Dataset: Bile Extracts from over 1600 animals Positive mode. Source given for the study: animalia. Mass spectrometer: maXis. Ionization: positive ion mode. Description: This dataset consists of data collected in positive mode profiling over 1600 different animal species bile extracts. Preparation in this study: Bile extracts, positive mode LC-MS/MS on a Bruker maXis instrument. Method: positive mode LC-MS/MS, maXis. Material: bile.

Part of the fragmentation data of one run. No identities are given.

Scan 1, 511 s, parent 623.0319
M/Z:
125.9916 200.9505 206.9682 216.9250 226.9538 269.9344 287.9466 289.9449 290.9187 291.9409 309.9591 311.9604 329.9581 331.9527 332.9367 333.9530 336.9514 351.9612 352.9432 354.9544 371.9693 393.9278 393.9688 395.9661 413.9737 414.9618 415.9793 455.9893 457.9727 475.9898 477.9914 540.0056 541.0033 558.0139 601.9808 623.0320
Abundance:
61 63 45 60 66 54 58 69 43 53 44 43 87 149 52 45 47 129 103 43 54 87 255 46 208 45 155 279 54 202 599 1000 60 342 59 846

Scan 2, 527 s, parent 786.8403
M/Z:
174.9533 184.0727 185.0800 200.9514 226.9475 242.9341 243.9454 270.9556 308.9518 310.9272 336.9321 337.1029 378.9154 472.8563 514.8599
Abundance:
80 1000 75 220 113 48 34 47 38 125 39 44 109 30 37

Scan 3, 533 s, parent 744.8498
M/Z:
120.0014 135.0053 158.9597 172.9840 184.0722 200.9526 216.9174 218.9174 226.9490 264.1680 268.9572 270.9850 285.9172 316.9370 336.9244 404.9111 405.9123 469.3341 482.7552 582.8085 582.8900
Abundance:
37 38 67 41 456 1000 122 50 223 38 37 84 40 39 481 138 42 38 48 40 36

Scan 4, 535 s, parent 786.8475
M/Z:
158.9630 174.9505 184.0734 185.0797 200.9526 216.9232 218.9238 226.9422 229.0627 242.9390 244.9812 310.9348 312.0478 326.9051 336.9258 362.9117 378.9094 379.9296 380.9524 388.8528 446.8422 446.8977 500.4033 514.8928 515.7877 705.0437 731.5024 782.2130 783.1948 783.4224 783.4993 784.0770 784.1910 784.5303 785.1169 785.1859
Abundance:
73 214 1000 78 193 39 55 155 51 130 42 217 42 44 124 45 96 35 36 51 46 73 35 64 44 43 42 37 280 37 39 78 374 47 64 287

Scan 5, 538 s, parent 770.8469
M/Z:
146.9860 158.9657 184.0192 184.0741 185.0762 200.9550 206.8928 216.9050 216.9315 226.9498 294.9390 320.8720 336.9234 362.9161 371.8383 430.9048 462.8784 767.5931 768.6210
Abundance:
32 204 43 890 53 170 50 48 35 1000 57 33 73 137 33 50 36 39 34

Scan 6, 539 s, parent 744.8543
M/Z:
134.9965 146.9807 158.9636 159.9649 174.9518 184.0700 185.0819 200.9516 216.9273 226.9023 226.9536 268.9286 270.9807 336.8702 336.9229 352.8842 362.9295 388.8551 404.9247 452.8368 472.8844 538.5081 540.8939
Abundance:
32 39 93 34 37 218 46 1000 75 31 113 31 55 44 186 32 30 36 62 30 32 41 31

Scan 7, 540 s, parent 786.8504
M/Z:
158.9576 174.9534 184.0745 185.0480 200.9539 216.9260 226.9520 242.9327 244.0015 244.9800 252.8851 270.9763 310.8558 310.9317 310.9852 320.8618 336.9189 352.8991 362.9290 378.9162 446.8606 446.9124 448.9302 453.8229 514.8902 579.4879 783.1581 784.1735 784.2177 785.1658
Abundance:
58 168 1000 59 333 100 424 109 59 108 66 42 51 181 46 63 42 43 86 245 60 71 73 78 45 40 81 60 49 68

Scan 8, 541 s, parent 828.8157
M/Z:
146.9803 158.9593 184.0725 184.8812 200.9514 216.9213 218.9124 226.8863 226.9525 228.9617 232.9116 245.0430 258.9133 282.0868 294.8646 294.9190 320.8608 336.9142 352.8943 353.8953 354.8754 354.9109 362.9300 420.8686 420.8900 422.8767 430.9109 439.2177 464.9458 478.1794 488.8796 572.8321 582.8911 689.5075 762.4802 771.5266
Abundance:
65 154 520 54 247 298 90 92 1000 49 50 48 55 49 48 62 101 92 234 50 50 52 214 207 192 56 88 48 52 50 99 49 54 53 63 73

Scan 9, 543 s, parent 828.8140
M/Z:
125.0048 146.9794 158.9617 184.0720 200.9466 216.9226 218.9238 226.9499 227.9427 232.9038 268.9482 294.9421 299.0306 324.1325 336.9263 352.8586 352.9181 354.8949 362.9156 371.0955 420.8139 420.8691 420.8912 421.8774 422.8815 430.9178 456.8674 488.8932 556.8532 625.8982 646.7060 647.5370 771.5283
Abundance:
45 73 171 241 230 300 152 1000 47 50 50 49 67 49 117 46 219 51 160 54 55 93 125 51 79 120 55 78 59 48 46 45 74

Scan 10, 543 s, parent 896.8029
M/Z:
158.9598 174.9554 200.9513 216.9228 218.9256 226.9499 270.9858 294.9323 294.9624 325.0435 336.9225 352.9123 362.9254 378.8889 378.9151 411.0249 411.1783 420.8013 420.8810 422.8821 430.9203 472.8452 488.7888 488.8807 490.9012 556.8726 557.8124 626.8940
Abundance:
145 54 159 297 103 1000 52 108 58 56 58 172 114 53 74 49 54 67 179 79 60 61 56 144 60 127 48 49

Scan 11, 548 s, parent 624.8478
M/Z:
158.9694 216.9218 226.9480 477.9898 539.9999 622.0308 622.9479 623.0354
Abundance:
37 121 115 36 73 1000 36 217

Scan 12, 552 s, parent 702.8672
M/Z:
158.9623 184.8812 200.9339 200.9556 216.9231 226.8858 226.9509 227.9626 250.0878 294.9355 356.0440 362.9148 363.9233 381.1622 430.9260
Abundance:
333 35 31 62 46 35 1000 70 31 104 35 80 37 35 69

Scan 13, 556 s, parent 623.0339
M/Z:
158.9649 182.9645 200.9519 216.9246 222.9897 226.9499 248.9847 269.9337 284.8350 290.9270 309.9370 311.2906 329.9547 331.9504 333.9473 336.9199 340.3307 349.9749 351.9577 354.9496 371.9775 393.9764 411.9656 413.9831 415.9642 455.9653 455.9942 475.9890 477.9910 540.0024 541.0148 558.0062 558.9991 602.0249 621.4995 623.0359
Abundance:
510 103 217 876 95 583 88 284 87 150 123 173 139 105 84 129 98 104 182 98 92 430 107 154 125 162 152 258 514 984 135 586 110 96 86 1000

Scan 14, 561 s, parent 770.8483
M/Z:
158.9649 184.0711 200.9572 216.9217 226.9508 227.9548 294.9415 336.9214 362.9247 430.9115
Abundance:
233 63 87 63 1000 42 92 35 168 65

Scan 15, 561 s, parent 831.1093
M/Z:
135.0022 158.9076 158.9353 158.9626 184.0705 200.9401 216.9205 226.8927 226.9510 227.9566 265.0687 270.9796 284.9136 286.9059 294.9331 336.9210 352.8979 354.8933 362.9196 404.8289 420.8841 422.8853 430.9091 447.9003 472.8983 488.7983 488.8576 489.8721 510.8285 556.7881 560.5050 569.3817 617.8810 651.7844 694.7953 831.1110
Abundance:
44 41 60 128 63 40 130 57 1000 89 36 50 38 51 123 44 256 51 208 43 187 89 82 39 72 40 97 48 35 36 68 44 34 35 47 95

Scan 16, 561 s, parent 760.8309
M/Z:
135.0038 158.9631 175.1456 200.9530 216.9233 218.9220 226.9507 227.9460 284.8989 285.9730 294.9286 310.9361 318.8575 320.8452 336.9199 352.8975 354.8455 354.9007 388.8607 389.2349 404.9186 420.8632 420.8914 430.9083 436.8815 560.4976 561.4941
Abundance:
67 240 50 278 599 135 1000 54 72 57 57 49 44 51 89 206 64 88 43 48 51 65 62 43 49 52 50

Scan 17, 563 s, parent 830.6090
M/Z:
158.9643 184.0510 184.0755 200.9543 216.9228 218.9207 226.9498 294.9420 298.0284 324.8853 336.9206 352.8858 354.8963 362.9253 420.7955 420.8279 420.8871 422.8833 428.0373 430.9132 431.9160 456.9203 472.9197 488.8776 489.8798 490.8568 526.8521 540.8939 556.8387 558.7805 560.4349 560.5031 569.3883 624.8342
Abundance:
225 36 122 69 323 88 1000 82 49 38 83 171 92 198 69 50 179 99 37 204 36 42 39 125 37 76 42 57 46 55 44 96 75 41

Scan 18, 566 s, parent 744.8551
M/Z:
134.9903 158.9702 184.0769 200.9524 201.9516 216.9240 226.9508 232.9063 336.9223 404.9175 446.8062 743.2124
Abundance:
34 46 87 1000 36 58 114 32 332 112 36 46

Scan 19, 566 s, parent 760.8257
M/Z:
101.0767 158.9635 162.0453 200.9148 200.9554 216.9226 218.9206 226.7943 226.8930 226.9158 226.9506 252.8663 284.9189 285.9368 294.9351 310.8953 311.9359 336.9273 349.1930 352.8898 354.9097 362.9225 391.1119 420.8860 422.8613 422.9118 488.8748 757.5244
Abundance:
47 281 72 45 273 731 138 44 72 87 1000 44 73 98 60 43 40 74 44 149 40 47 41 172 48 52 48 43

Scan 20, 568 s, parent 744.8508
M/Z:
135.0002 149.0368 158.9649 184.0766 200.9510 201.9526 216.9196 218.9195 226.9512 268.9163 268.9469 270.9798 310.9282 336.9284 349.2384 362.9366 402.9471 404.9162 592.8076 683.4969 742.5223
Abundance:
56 38 38 35 1000 43 35 54 254 37 67 115 42 355 30 56 31 64 32 35 35

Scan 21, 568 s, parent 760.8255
M/Z:
149.0170 158.9545 184.0795 200.9521 216.9204 218.9195 226.9483 227.9538 228.9592 264.2578 286.0385 288.9942 298.0278 336.9222 352.8198 352.8672 352.8956 354.8947 362.9316 394.8829 420.8033 420.8769 421.2195 422.8690 472.9013 554.9630
Abundance:
43 83 51 138 431 108 1000 41 45 38 40 37 70 83 57 80 169 81 48 39 40 95 41 52 48 38

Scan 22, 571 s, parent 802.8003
M/Z:
120.9927 134.0108 158.9464 158.9651 184.0648 200.9549 226.8804 226.9518 258.9138 259.9261 259.9878 268.9401 270.9746 294.9425 310.9311 327.2172 336.9181 362.9113 394.8691 395.8844 396.8775 404.9186 472.8950 540.8696 630.8047 748.4203
Abundance:
72 71 91 243 82 428 82 1000 84 71 49 71 133 67 50 47 61 81 68 47 74 53 68 59 48 72

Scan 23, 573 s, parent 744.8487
M/Z:
158.9649 184.0705 200.8917 200.9516 216.9100 216.9279 226.9480 268.9460 269.9955 270.9761 272.0366 336.8869 336.9257 404.9155 472.8919
Abundance:
68 35 65 1000 44 49 153 48 43 86 36 80 339 65 37

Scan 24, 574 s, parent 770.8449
M/Z:
158.9648 184.0738 200.9543 226.9520 227.9588 294.9380 362.9284 430.9117 768.1419 769.1620 769.2056
Abundance:
188 67 75 1000 44 50 140 61 77 37 32

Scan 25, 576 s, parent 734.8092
M/Z:
133.9791 135.0035 156.0143 158.9643 184.0756 190.9262 200.9510 216.8959 216.9237 224.9707 226.9520 227.9558 228.9627 244.9780 256.9685 265.9558 270.9877 294.9083 294.9353 310.9062 336.9304 362.9286 390.1132 394.8848 396.8994 404.9025 430.9074 576.4584
Abundance:
53 41 37 349 68 56 415 46 52 37 1000 82 45 51 45 39 45 42 67 37 106 83 38 39 42 96 46 56

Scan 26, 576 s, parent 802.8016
M/Z:
135.0013 158.9630 184.0680 190.9215 200.9511 201.9581 216.9120 226.9514 230.9901 255.9810 259.0048 268.9173 268.9436 270.9751 298.0282 326.9081 328.8318 328.8597 329.0356 336.9281 354.8864 362.9253 394.8817 396.9436 430.9153 464.8705 498.9094 539.4400 600.7718 643.4711
Abundance:
47 359 50 48 334 49 91 1000 35 38 39 45 45 55 39 64 35 37 42 109 38 104 75 38 83 51 43 38 36 40

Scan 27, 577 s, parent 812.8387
M/Z:
135.0061 158.9621 184.0769 200.9547 201.9560 208.8938 216.9210 226.9523 247.0349 265.9713 270.9836 272.1231 294.9279 301.3371 320.8646 336.9293 352.8941 362.8604 362.9290 404.9060 405.9034 446.9019 472.8041 472.9022 473.9454
Abundance:
72 277 131 1000 71 48 140 536 50 53 216 49 110 50 72 365 53 54 68 137 65 59 67 102 65

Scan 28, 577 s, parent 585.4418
M/Z:
107.9658 135.0022 158.9665 176.0644 200.9524 216.9230 226.9143 226.9523 269.2516 271.0902 365.1411 529.3619 585.4495
Abundance:
83 60 175 122 173 43 53 215 47 45 51 59 1000

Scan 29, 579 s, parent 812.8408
M/Z:
135.0011 158.9617 173.0328 184.0721 200.9540 201.9664 216.9244 218.9176 226.9529 247.1498 268.9446 269.9828 270.9757 271.9261 277.9402 298.0234 336.8637 336.9293 347.0563 352.9041 362.9252 404.9164 420.8809 427.2475 430.9191 472.8959 590.8149 608.8745 757.5092 810.5974
Abundance:
165 106 47 107 1000 45 153 127 495 58 101 57 258 47 49 59 47 514 45 50 129 137 67 51 85 126 51 63 46 52

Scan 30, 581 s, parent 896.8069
M/Z:
158.9643 178.0650 200.9531 216.9221 218.9188 226.9514 227.9494 240.9710 268.1204 270.9670 283.9809 288.1499 294.9352 336.9232 352.8979 354.8961 362.9251 365.0861 365.1326 404.7877 404.9020 420.8743 421.8719 422.8071 422.8865 425.1244 430.8986 437.1811 488.8741 490.8607 498.9119 556.8623 557.8453 582.8605 853.5939 854.6294
Abundance:
99 43 169 238 132 1000 43 42 40 47 37 38 147 91 238 58 202 43 65 46 49 166 42 39 45 45 93 43 42 39 38 81 45 40 42 38

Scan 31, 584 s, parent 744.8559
M/Z:
134.0218 135.0037 158.9486 184.0721 200.8955 200.9509 216.9195 226.9494 270.9752 271.9883 294.9347 310.9062 336.9276 404.9213
Abundance:
36 56 74 38 33 1000 31 182 153 32 41 31 262 80

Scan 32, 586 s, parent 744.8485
M/Z:
134.0163 135.0030 158.9626 184.0786 200.9031 200.9508 226.9019 226.9461 244.9732 268.9356 270.9777 336.9286 337.9289 404.9211 474.9342
Abundance:
30 90 128 33 39 1000 36 189 36 56 208 338 37 87 33

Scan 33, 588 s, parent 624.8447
M/Z:
158.9435 158.9645 200.9415 216.9228 217.9479 218.9231 226.9157 226.9500 227.9541 291.9386 311.9530 331.9212 340.3588 351.9531 393.9744 455.9910 475.9227 475.9906 477.9219 477.9815 539.9543 540.0095 541.0103 557.9951 601.9957 621.8611 622.0286 623.0308
Abundance:
57 188 49 357 37 123 42 490 52 31 32 36 40 58 31 91 51 47 39 79 48 222 67 64 32 67 1000 170

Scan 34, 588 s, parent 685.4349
M/Z:
685.4354
Abundance:
1000

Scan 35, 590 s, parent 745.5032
M/Z:
134.9650 135.0024 158.9633 161.0243 176.0614 184.0742 200.9509 216.8959 216.9209 226.9522 256.1525 268.9443 270.0036 270.9798 336.9273 337.9274 340.0721 394.8028 404.9211 475.9743 685.4396 686.4398
Abundance:
31 51 137 31 36 32 1000 31 38 263 31 47 42 132 242 42 31 43 75 31 105 40

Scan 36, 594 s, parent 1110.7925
M/Z:
157.0736 158.9580 189.0537 200.9482 226.8869 226.9509 227.9524 294.9408 302.9947 362.8669 362.9222 420.8456 430.2369 430.9102 437.1905 462.8767 495.2251 498.9008 499.8975 501.9616 566.8674 566.8978 567.8759 567.9316 600.8040 634.8325 634.8872 640.8630 702.8356 770.8536 839.8091 858.6772 906.8432
Abundance:
53 97 52 51 69 1000 74 129 55 59 492 49 64 462 71 71 51 344 85 49 130 131 60 51 51 103 238 61 113 62 49 52 56

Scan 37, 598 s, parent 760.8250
M/Z:
98.0416 158.9641 160.9704 200.9531 216.9199 218.9206 226.9512 227.9592 228.9554 231.0427 294.9275 336.9177 352.8965 353.9102 354.9270 362.9344 383.9735 404.9083 420.8860 421.9060 422.8822 430.9269 488.8748
Abundance:
37 128 32 134 383 201 1000 35 60 32 34 113 150 41 42 108 37 36 91 35 62 57 57

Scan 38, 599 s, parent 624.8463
M/Z:
158.9366 158.9652 200.9513 216.9235 218.9161 222.9190 226.9512 262.9273 285.9525 288.9331 341.3602 352.8859 352.9357 391.9665 393.9553 413.9781 415.9730 455.9819 476.0008 477.9926 519.9823 539.9155 540.0083 541.0057 558.0001 558.0227 622.0275 622.9769 623.0327
Abundance:
80 224 163 153 125 30 554 32 55 35 36 36 33 34 61 31 33 57 55 55 31 73 136 39 79 91 1000 78 244

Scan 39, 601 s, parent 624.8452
M/Z:
149.0191 158.9623 176.0708 195.0808 200.9524 216.9205 218.9176 226.9013 226.9503 288.9281 336.8398 336.9125 340.3110 340.3538 393.9842 415.9651 455.9918 457.9861 477.9845 539.8687 540.0054 558.0262 622.0276 623.0399
Abundance:
36 163 38 35 124 270 47 35 483 53 33 40 40 47 33 39 33 37 68 50 106 86 1000 253

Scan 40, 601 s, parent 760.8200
M/Z:
101.0729 135.0070 158.9630 159.9654 162.0589 176.0663 200.9509 216.9209 218.9206 226.9519 227.9557 270.9760 282.9293 284.9203 285.0057 286.0429 294.9487 311.2857 336.9376 352.8939 354.8898 362.9131 414.2323 420.8777 420.9020 422.8711 430.8823 489.9012 716.5868
Abundance:
35 32 252 35 55 44 181 474 123 1000 51 79 35 33 34 39 62 37 61 208 101 83 32 46 51 65 43 33 34
